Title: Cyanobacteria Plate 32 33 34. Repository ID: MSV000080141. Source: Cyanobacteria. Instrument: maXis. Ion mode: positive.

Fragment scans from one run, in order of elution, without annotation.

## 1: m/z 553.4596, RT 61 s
107.047=55|150.064=26
421.357=51|553.460=999

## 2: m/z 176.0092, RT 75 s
97.992=123|101.005=72
107.000=178|108.995=46
116.005=999|118.948=48
124.968=68|125.009=542
128.017=48|137.001=159
146.006=656|147.004=146
148.002=107|150.003=55

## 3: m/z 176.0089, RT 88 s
97.995=93|101.003=87
107.000=120|116.005=999
117.002=98|118.001=98
125.011=255|137.002=308
138.000=101|146.008=798
147.004=155|158.002=75
159.011=61

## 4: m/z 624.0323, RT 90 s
245.934=39|274.927=49
309.954=53|331.958=63
351.958=51|352.946=52
393.968=111|413.978=97
455.985=68|475.991=81
477.986=101|540.002=130
558.008=105|622.030=999

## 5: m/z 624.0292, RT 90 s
125.991=41|247.935=31
289.946=33|291.944=52
329.947=28|331.951=28
351.956=51|393.968=91
413.975=43|475.988=70
477.988=47|540.006=133
558.016=82|622.029=999

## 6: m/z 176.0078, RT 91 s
101.002=130|107.000=225
109.992=46|116.006=999
117.003=43|125.011=230
126.010=98|137.001=238
138.000=79|139.002=48
145.975=46|146.008=592
147.009=96|148.000=45

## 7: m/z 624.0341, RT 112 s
248.981=45|269.936=36
331.952=37|351.958=65
393.969=108|395.963=30
413.979=40|455.985=57
475.987=40|477.989=64
540.006=133|541.007=52
558.019=37|622.029=999

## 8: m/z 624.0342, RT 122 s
247.932=41|287.948=56
290.926=47|331.950=85
351.959=61|393.968=64
413.977=69|415.974=44
455.986=72|475.993=45
477.986=77|540.007=178
558.007=47|622.027=999

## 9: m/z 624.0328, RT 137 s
287.947=42|289.948=43
290.923=45|331.956=38
393.975=48|413.972=34
415.969=40|455.986=42
457.975=37|477.990=89
540.007=125|558.013=56
622.029=999|624.029=35

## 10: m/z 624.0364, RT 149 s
269.936=40|289.940=34
290.922=32|329.957=40
393.968=95|395.972=29
413.979=28|455.987=51
457.984=28|475.990=79
477.986=72|540.003=126
558.019=43|622.030=999

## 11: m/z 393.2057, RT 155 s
103.056=26|105.069=132
107.084=25|123.086=35
149.023=107|150.027=46
169.078=24|211.108=26
279.138=29|285.156=41
328.142=26|376.147=37
391.179=48|393.207=999

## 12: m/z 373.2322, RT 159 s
153.066=80|171.073=92
225.122=216|243.133=60
255.131=136|260.171=93
267.132=63|297.101=114
355.083=60|356.164=64
371.125=103|371.190=64
371.215=110|373.232=999
